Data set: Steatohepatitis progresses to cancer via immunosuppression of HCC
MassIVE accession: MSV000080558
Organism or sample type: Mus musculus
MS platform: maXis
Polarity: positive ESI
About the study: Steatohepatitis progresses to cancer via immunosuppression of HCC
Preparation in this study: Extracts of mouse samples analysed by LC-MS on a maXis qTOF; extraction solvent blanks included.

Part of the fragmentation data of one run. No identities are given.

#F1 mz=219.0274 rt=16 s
**>25%** 219.0273; 149.9923
**5-25%** 150.0151; 82.9470
**<5%** 203.0450; 177.0632; 159.0484; 151.9913; 150.9793; 147.0786; 146.1606; 134.0198; 90.9796; 75.0239

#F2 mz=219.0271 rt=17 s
**>25%** 219.0271; 201.0836; 177.0621
**5-25%** 203.0388; 173.0951; 159.0499; 150.0120; 149.9949; 148.0611; 130.0536; 129.1051; 120.0661; 114.0572; 95.0598

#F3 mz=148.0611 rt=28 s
**>25%** 148.0626; 130.0872; 130.0505; 102.0568; 84.0469
**5-25%** 133.0300; 104.0525; 103.0572; 84.9626
**<5%** 131.0768; 131.0521; 116.9129; 84.0814

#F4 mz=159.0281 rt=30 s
**>25%** 159.0277
**5-25%** 149.9838; 143.0182; 141.9577; 131.9743; 130.0885; 125.0018; 117.0238; 116.9891; 98.0612; 97.0098; 90.0592; 89.9650; 86.0974

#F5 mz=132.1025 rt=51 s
**>25%** 132.1037; 86.0982
**5-25%** 122.0231; 120.0277; 103.0568; 97.0663; 93.0217; 87.1009; 86.0505

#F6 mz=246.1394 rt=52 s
**>25%** 229.1240; 228.1358; 201.1299; 200.1316; 172.0108; 171.0890; 158.9727; 147.0764; 131.0544; 118.0884; 111.1243; 87.1008; 84.0884; 81.0716

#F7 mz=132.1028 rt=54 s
**>25%** 132.1038; 86.0983
**5-25%** 116.0088; 113.9666; 113.0787; 98.0175; 93.0207; 87.0982; 84.9637

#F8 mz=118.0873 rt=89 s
**>25%** 118.0872
**5-25%** 117.9334; 117.0803

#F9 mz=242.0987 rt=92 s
**>25%** 235.1281; 232.9586; 209.1131; 197.1264; 194.0637; 192.0525; 181.0521; 169.0876; 157.1628; 137.0710; 134.9950; 132.1030; 119.0857; 86.0974

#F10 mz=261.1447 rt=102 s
**>25%** 243.1335; 197.1283; 171.1136; 143.1187; 132.1025; 129.0675; 86.0974
**5-25%** 244.1386; 242.1494; 240.1388; 172.1171; 130.0853; 88.0408; 84.0814

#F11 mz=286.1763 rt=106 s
**>25%** 215.1388; 169.0968; 86.0984
**5-25%** 279.1566; 250.1729; 214.1121; 187.1209; 185.1680; 175.1186; 144.1093; 143.1197; 141.1048; 116.0719; 110.0528

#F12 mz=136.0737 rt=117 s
**>25%** 136.0753
**5-25%** 129.5944
**<5%** 112.5155

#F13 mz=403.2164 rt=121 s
**>25%** 403.2113; 272.1287; 203.1414; 201.0830; 189.0892; 173.0929; 159.0765; 129.1027; 86.0983
**5-25%** 314.1770; 217.1169; 187.1101; 130.0645; 84.0456

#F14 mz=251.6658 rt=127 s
**>25%** 147.1130; 129.1029; 86.0986
**5-25%** 250.1381; 248.1595; 244.1463; 243.1400; 218.1482; 215.1417; 197.1236; 132.0765; 130.0853; 110.1021; 87.1053

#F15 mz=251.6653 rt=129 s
**>25%** 129.1033; 120.0825; 86.0984
**5-25%** 240.1334; 218.1075; 209.1068; 185.1702; 181.0931; 170.0573; 161.0523; 147.1096; 130.0679; 112.0898; 84.0831

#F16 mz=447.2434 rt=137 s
**>25%** 447.2404; 445.2357; 429.2283; 337.1941; 229.1470; 229.1221; 219.1309; 216.1040; 215.1402; 136.0751; 136.0409; 132.0999; 120.0817; 86.0986

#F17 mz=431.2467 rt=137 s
**>25%** 429.2687; 429.2234; 243.1339; 223.0779; 215.1400; 201.1223; 86.0977
**5-25%** 229.1545; 217.1110; 201.0855; 189.0853; 183.1135; 136.0764; 118.0839

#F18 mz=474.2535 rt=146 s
**>25%** 474.2514; 472.2733; 472.2415; 471.2431; 343.1582; 244.0933; 215.1402
**5-25%** 465.2490; 457.2144; 405.1577; 380.4680; 357.1751; 246.1362; 86.0988

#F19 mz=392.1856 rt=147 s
**>25%** 392.1819; 390.2310; 390.2007; 245.1150; 243.1326; 120.0833; 86.0986
**5-25%** 390.1671; 215.1357; 185.1690; 136.0770; 129.1022; 116.0723; 84.0477

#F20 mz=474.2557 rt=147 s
**>25%** 474.2527; 456.2382; 244.0954; 226.0877; 215.1402; 132.1044; 129.1057; 120.0837; 86.0979
**5-25%** 472.2501; 357.1656; 187.1098; 143.1188; 116.0766

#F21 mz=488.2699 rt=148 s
**>25%** 488.2751; 486.2932; 215.1421; 201.1236; 129.1046; 86.0993
**5-25%** 247.1117; 242.1564; 240.0982; 216.1395; 143.1171; 136.0774; 120.0836; 84.0456

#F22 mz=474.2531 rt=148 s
**>25%** 474.2565; 457.2515; 457.2164; 245.0977; 244.0977; 231.1102; 228.1316; 226.0869; 215.1431; 201.1213; 171.1164; 157.1003; 136.0761; 86.0987

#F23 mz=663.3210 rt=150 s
**>25%** 663.3237; 661.3353; 660.3175; 546.2363; 433.1614; 304.1144
**5-25%** 660.3928; 328.1116; 286.1023; 274.1270; 231.1043; 199.0735; 157.0607; 136.0821

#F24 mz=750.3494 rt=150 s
**>25%** 750.3515; 747.3823; 502.1769; 218.1481
**5-25%** 748.3333; 521.1974; 520.1927; 477.2267; 352.1961; 346.1213; 255.1411; 243.1342; 199.1094; 185.0927

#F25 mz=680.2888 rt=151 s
**>25%** 680.2945; 136.0748
**5-25%** 678.3133; 678.2607; 677.3201; 510.1870; 347.1462; 263.1093; 245.0993; 244.0932; 187.0730; 175.0947; 120.0817; 101.0731

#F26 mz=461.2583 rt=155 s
**>25%** 461.2574; 459.7386; 459.2470; 458.7498; 442.2516; 330.1697; 243.1339; 229.1519; 229.1191; 201.1266; 185.1250; 171.1120; 136.0764; 132.1042

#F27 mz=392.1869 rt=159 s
**>25%** 392.1884; 261.1419; 261.0897; 243.1339; 233.0958; 229.1566; 229.1228; 201.1249; 166.0860; 120.0798; 116.0725; 104.0551; 84.0840; 84.0465

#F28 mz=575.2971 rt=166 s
**>25%** 573.3319; 573.2687; 572.3170; 572.2706; 229.1570; 213.1199; 187.1101; 183.1504; 173.1279; 157.1327; 136.0761; 120.0832; 116.0707; 86.0988

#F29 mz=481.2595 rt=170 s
**>25%** 481.2631
**5-25%** 479.2687; 229.1139; 207.1143; 185.0938; 136.0751; 120.0819; 86.0992
**<5%** 281.1173; 247.1192; 235.1067; 221.1275; 110.0730; 84.0833

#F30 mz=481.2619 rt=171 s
**>25%** 481.2618
**5-25%** 479.2446; 479.2194; 389.1218; 375.0951; 364.1489; 337.1523; 255.1422; 237.1347; 197.1281; 188.1489; 126.0582; 120.0822; 86.0990

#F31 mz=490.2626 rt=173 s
**>25%** 490.2664; 488.2600; 487.7560; 373.1848; 357.1761; 245.1926; 244.0967; 229.1549; 215.1397; 213.1598; 201.1241; 129.1014; 120.0793; 86.0983

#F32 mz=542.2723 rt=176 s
**>25%** 542.2751; 540.3460; 540.3029; 540.2766; 355.2273; 314.1720; 243.1347; 233.1290; 215.1381; 187.1062; 185.1279; 157.1337; 130.0844; 86.0968

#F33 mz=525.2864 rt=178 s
**>25%** 525.2884
**5-25%** 523.2655; 522.2766; 300.1562; 136.0757; 86.0986
**<5%** 523.7618; 265.1156; 231.0951; 229.1546; 201.1236; 157.1392; 137.0813; 120.0807

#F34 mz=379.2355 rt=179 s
**>25%** 379.2339; 377.2216; 377.1898; 345.1468; 245.1344; 244.1611; 217.1376; 213.1237; 201.1235; 172.1148; 129.1045; 104.0538; 86.0985
**5-25%** 201.1012

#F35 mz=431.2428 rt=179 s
**>25%** 429.2776; 316.1658; 263.1417; 230.1511; 229.1558; 215.1395; 201.1258; 159.0941; 143.1175; 132.1026; 120.0837; 116.0741; 86.0980
**5-25%** 169.0967

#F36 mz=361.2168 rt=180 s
**>25%** 359.2260; 229.1543; 225.1252; 197.1302; 120.0829; 110.0735; 86.0981
**5-25%** 251.1628; 251.0954; 235.1160; 217.1317; 166.0589; 87.1005; 84.0477

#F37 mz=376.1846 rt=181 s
**>25%** 376.1809
**5-25%** 374.2224; 374.1791; 279.1363; 261.1443; 245.1261; 244.1374; 243.1349; 243.0975; 217.1401; 120.0811; 116.0724; 104.0522; 86.0976

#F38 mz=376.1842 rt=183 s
**>25%** 376.1794; 279.1316; 120.0826; 86.0995
**5-25%** 374.2029; 283.1472; 263.1340; 261.1592; 244.1368; 243.1409; 233.1655; 205.0968; 119.0845; 116.0645

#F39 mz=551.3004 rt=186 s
**>25%** 549.2792; 548.7742; 548.2605; 547.2972; 542.2816; 526.9890; 426.2848; 229.1151; 217.1375; 215.1367; 136.0751; 120.0839; 86.0970; 84.0836

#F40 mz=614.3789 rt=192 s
**>25%** 612.3287; 611.3088; 558.2274; 356.2305; 355.2317; 231.0991; 229.1501; 216.1403; 215.1401; 159.0899; 129.1053; 102.0574; 97.0700; 86.0982

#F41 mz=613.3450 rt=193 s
**>25%** 613.3408
**5-25%** 611.8112; 610.2877; 424.1544; 383.1982; 359.2163; 355.2331; 319.1665; 229.1597; 212.1125; 173.0962; 129.1039; 120.0811; 116.0687

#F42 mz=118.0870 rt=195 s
**>25%** 118.0883
**5-25%** 118.1243; 117.0725; 117.0193

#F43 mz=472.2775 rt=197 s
**>25%** 472.2771; 243.1317; 229.1529; 215.1369; 130.0507; 86.0993
**5-25%** 470.2293; 469.2304; 374.2051; 343.1572; 136.0749; 129.1009; 116.0729; 110.0722

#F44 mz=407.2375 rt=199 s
**>25%** 326.1563; 325.1985; 325.1510; 313.1142; 287.1963; 202.0815; 128.1077; 86.0985
**5-25%** 337.2115; 323.1966; 303.1247; 203.0802; 160.1344; 120.0849

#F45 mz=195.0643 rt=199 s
**>25%** 195.0649
**5-25%** 184.1289; 182.0916; 176.0675; 174.1245; 171.0721; 135.0458; 135.0259; 127.0381; 108.0515; 89.0627

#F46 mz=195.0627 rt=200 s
**>25%** 195.0626
**5-25%** 135.0442; 133.0907; 120.0804; 109.0343
**<5%** 191.9945; 187.0607; 177.0782; 173.9809; 172.9688; 155.9759; 149.1312; 137.0956; 99.0464

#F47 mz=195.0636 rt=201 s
**>25%** 195.0617
**5-25%** 135.0437; 108.0750
**<5%** 193.0603; 192.0240; 190.9885; 190.9600; 183.0632

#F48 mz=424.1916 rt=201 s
**>25%** 303.1709; 180.1015
**5-25%** 422.2072; 381.2256; 359.1307; 310.1722; 304.1765; 226.1539; 196.1331; 181.1042; 138.0951; 120.0788; 120.0676; 86.0980

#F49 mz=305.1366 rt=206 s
**>25%** 305.1338; 303.1694; 180.1016
**5-25%** 303.1192; 233.1483; 202.1199; 200.0589; 181.1013; 162.0934; 159.0685; 144.1037; 124.0773; 120.0822; 83.0532

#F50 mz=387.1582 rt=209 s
**>25%** 305.1879; 180.1024
**5-25%** 385.2390; 385.1321; 341.1881; 303.1712; 138.0949; 134.0951; 126.0908; 121.0918; 116.0755
**<5%** 181.1050; 170.9050; 86.0965

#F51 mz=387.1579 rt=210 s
**>25%** 180.1016
**5-25%** 385.2449; 385.2092; 385.1798; 325.1655; 305.1817; 303.1725; 181.1076; 162.0903; 158.1014; 134.0965; 129.1011; 120.0817; 116.0713

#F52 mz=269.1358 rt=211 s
**>25%** 269.1323
**5-25%** 257.1046; 243.0924; 237.0809; 230.1471; 214.0743; 184.9898; 155.0855; 154.0872; 142.0963; 135.0859; 134.0232; 126.0545; 84.0842

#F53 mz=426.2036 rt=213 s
**>25%** 305.1872; 180.1011
**5-25%** 424.1898; 389.2679; 371.2598; 353.2448; 306.1916; 281.1277; 181.1040; 169.1285; 138.0932; 134.0972; 116.0754; 86.0971

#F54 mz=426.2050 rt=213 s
**>25%** 305.1836; 180.1025
**5-25%** 424.2408; 424.1839; 389.2661; 306.1856; 227.1349; 181.1059; 145.1012; 136.0788; 129.1024; 86.0996
**<5%** 390.2777; 185.1302

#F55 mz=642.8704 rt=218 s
**>25%** 642.8702
**5-25%** 634.3629; 295.1397; 212.1038; 195.0764; 136.0760; 86.0986
**<5%** 641.2940; 640.3358; 313.1505; 312.1976; 254.1164; 211.1445; 199.1059

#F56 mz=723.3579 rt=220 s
**>25%** 723.3569; 491.2141
**5-25%** 721.8348; 721.3790; 719.6814; 592.2664; 344.1391; 245.0752; 243.1351; 235.1414; 217.0834; 215.1421; 136.0775; 120.0836

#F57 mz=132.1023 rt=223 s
**>25%** 132.1035; 86.0995
**5-25%** 113.9647; 87.1035

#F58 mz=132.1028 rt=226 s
**>25%** 132.1037; 86.0983
**5-25%** 122.0233; 120.0310; 114.0539; 112.0325; 87.1019

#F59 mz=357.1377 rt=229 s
**>25%** 275.1639; 229.1607
**5-25%** 357.1429; 355.2565; 355.1505; 277.2227; 276.1664; 273.1505; 211.1458; 173.0930; 171.1091; 159.1174; 132.1016; 125.0995

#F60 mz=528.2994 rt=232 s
**>25%** 528.3008; 526.3078; 414.7351; 333.1936; 228.1317; 200.1417; 159.0892; 150.0609; 136.0780; 132.1013; 86.0987
**5-25%** 526.2534; 279.2290; 181.1102

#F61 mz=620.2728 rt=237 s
**>25%** 620.2754; 618.3035; 577.5571; 249.1232; 246.1270; 245.1303; 233.0953; 185.0935; 171.1137; 129.1058
**5-25%** 486.2333; 263.1335; 173.0925; 136.0757

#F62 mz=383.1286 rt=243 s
**>25%** 301.1552
**5-25%** 381.1932; 365.1981; 343.2267; 302.1609; 273.1598; 268.1925; 261.1428; 245.1913; 227.1400; 213.1377; 213.1088; 129.0717; 126.1295

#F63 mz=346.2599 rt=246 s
**>25%** 346.2555; 230.1205; 202.1220
**5-25%** 321.2358; 311.2182; 303.1962; 291.2036; 261.1339; 214.0878; 203.1259; 196.1369; 171.1121; 130.8241; 117.0385

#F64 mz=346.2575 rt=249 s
**>25%** 346.2592
**5-25%** 334.1379; 327.2237; 311.1953; 306.1402; 293.2256; 287.2033; 234.1132; 232.1493; 161.0977; 157.0946; 155.1144; 117.0390; 83.0895

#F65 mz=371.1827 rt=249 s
**>25%** 371.1817
**5-25%** 369.2419; 369.2070; 355.2632; 351.2450; 335.2379; 285.1693
**<5%** 368.7412; 297.2318; 261.1867; 219.1735; 219.1069; 206.0782; 119.0891

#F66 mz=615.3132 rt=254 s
**>25%** 615.3157
**5-25%** 613.3127; 613.2877; 507.7701; 491.2358; 490.2328; 367.1648; 366.1579; 365.1460; 321.1718; 204.0803; 202.0826; 148.0731; 86.0978

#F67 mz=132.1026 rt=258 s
**>25%** 132.1037; 86.0994
**5-25%** 120.0286; 87.1001
**<5%** 126.9920; 122.0065; 90.9424; 90.0594

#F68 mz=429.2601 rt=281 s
**>25%** 429.2619; 427.2497
**5-25%** 419.7259; 414.2310; 410.2505; 388.2183; 301.2174; 263.2129; 209.0830; 203.1366; 138.0360; 133.1001; 120.0814; 99.0825

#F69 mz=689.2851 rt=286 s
**>25%** 687.2705; 591.3126; 464.2187; 397.1079; 300.1425; 299.1380; 180.1028; 86.0987
**5-25%** 592.3245; 590.2991; 589.2972; 398.1114; 379.1005; 215.1444

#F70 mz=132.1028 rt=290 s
**>25%** 132.1041; 86.0990
**5-25%** 115.9645; 113.9643; 112.0309; 87.1019

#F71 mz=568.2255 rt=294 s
**>25%** 545.2081; 527.1990; 411.2212
**5-25%** 546.2165; 528.2047; 509.1905; 465.2475; 447.2427; 430.2365; 429.2313; 412.2212; 393.2106; 373.2638; 355.2553

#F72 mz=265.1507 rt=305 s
**>25%** 263.1518; 263.0677; 242.1222; 233.1295; 233.0897; 232.1154; 224.1237; 223.1176; 218.1093; 215.1192; 196.0967; 194.0828; 171.0896; 102.0174

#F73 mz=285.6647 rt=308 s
**>25%** 274.1562; 272.1523; 260.1484; 251.1431; 242.1327; 233.1310; 224.1254; 215.1223
**5-25%** 251.0965; 197.1084; 185.0825; 181.0859; 159.1174; 95.0861

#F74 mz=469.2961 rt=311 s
**>25%** 465.2519; 457.7888; 447.2420; 446.7832; 446.2818; 429.2297; 428.2688; 419.7646; 419.2629; 411.2179; 410.2565; 401.2528; 373.2725; 355.2635

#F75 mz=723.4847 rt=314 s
**>25%** 374.2803; 373.2729; 356.2643; 355.2631; 315.1946
**5-25%** 723.4890; 391.2830; 337.2534; 316.1971; 299.1665; 297.1796; 269.1894; 213.1646; 173.1311

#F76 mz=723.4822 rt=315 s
**>25%** 373.2732; 355.2625; 315.1965
**5-25%** 391.2863; 375.2774; 374.2744; 356.2655; 337.2484; 316.1985; 299.1649; 297.1814; 269.1904; 159.1160; 145.1020

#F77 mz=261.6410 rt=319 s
**>25%** 250.1308; 241.1264; 232.1251
**5-25%** 259.1429; 240.1184; 221.9368; 216.9776; 214.1127; 207.1161; 203.1328; 182.0979; 163.1119; 160.1263; 160.0631

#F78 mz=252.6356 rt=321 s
**>25%** 241.1239; 223.1188
**5-25%** 251.1302; 250.1338; 249.1272; 246.1091; 233.1257; 226.1332; 208.1261; 206.1100; 204.0595; 199.1484; 173.0887; 99.0843

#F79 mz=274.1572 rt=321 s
**>25%** 272.1537; 263.1520; 255.0286; 250.1310; 245.1416; 241.1319; 236.8014; 233.1251; 232.1195; 224.1257; 215.1206; 214.1059; 206.0888; 203.1214

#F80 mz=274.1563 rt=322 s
**>25%** 272.1551; 263.1468; 233.1315; 224.1203
**5-25%** 262.8286; 254.1457; 243.1111; 241.1202; 225.1257; 215.1213; 214.1099; 196.1381; 195.1367; 113.9654

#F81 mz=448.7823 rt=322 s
**>25%** 447.2431; 446.7769; 446.2803; 437.2760; 436.2625; 429.2290; 411.2209; 389.2658
**5-25%** 445.2233; 437.7753; 436.7712; 371.2655; 353.2485; 159.1163

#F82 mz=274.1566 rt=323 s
**>25%** 272.1535; 263.1525; 260.1393; 254.1449; 250.1338; 233.1284; 224.1261; 113.9654
**5-25%** 272.1213; 251.1395; 236.1340; 195.1332; 185.0813; 125.0955

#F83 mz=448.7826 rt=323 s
**>25%** 447.2421; 446.7815; 446.2808; 437.7776; 437.2773; 436.2659; 429.2296; 411.2185; 355.2613
**5-25%** 445.2275; 427.2700; 410.2599; 373.2720; 159.1155

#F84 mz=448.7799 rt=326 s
**>25%** 447.2412; 446.7791; 446.2800; 437.7717; 437.2710; 436.2668; 429.2293; 427.2638; 373.2678; 355.2653
**5-25%** 447.1895; 436.7711; 389.2681; 159.1163

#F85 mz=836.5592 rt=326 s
**>25%** 431.2781
**5-25%** 633.4160; 632.9139; 632.4113; 447.2377; 432.2806; 429.2632; 426.3213; 389.2682; 373.2746; 355.2619
**<5%** 836.5554; 433.2833; 391.2827

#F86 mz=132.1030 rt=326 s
**>25%** 132.1036; 86.0997
**5-25%** 87.1037
**<5%** 114.9616; 98.9870; 80.9942

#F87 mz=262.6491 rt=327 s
**>25%** 261.1238; 251.1375; 242.1343; 224.1261
**5-25%** 260.1334; 259.1357; 250.1340; 234.1113; 233.1262; 232.1227; 231.0602; 229.0560; 225.2359; 194.0957

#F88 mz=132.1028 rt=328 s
**>25%** 132.1033; 86.0981
**5-25%** 122.0189; 87.0992
**<5%** 113.9622; 86.0672

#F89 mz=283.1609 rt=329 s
**>25%** 283.1606; 274.1622; 260.1500; 242.1370; 241.1228; 233.1302; 232.1230; 224.1260; 215.1226; 197.1059
**5-25%** 263.1521; 250.1312; 131.0576; 95.0850

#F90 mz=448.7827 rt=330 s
**>25%** 447.2522; 446.7888; 446.2780; 445.2692; 437.2762; 435.2802; 427.2661; 373.2693; 355.2643
**5-25%** 436.2708; 429.2323; 410.7619; 387.2557; 187.1472

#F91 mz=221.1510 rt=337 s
**>25%** 221.1524
**5-25%** 208.0765; 205.1930; 188.1341; 178.1200
**<5%** 167.0246
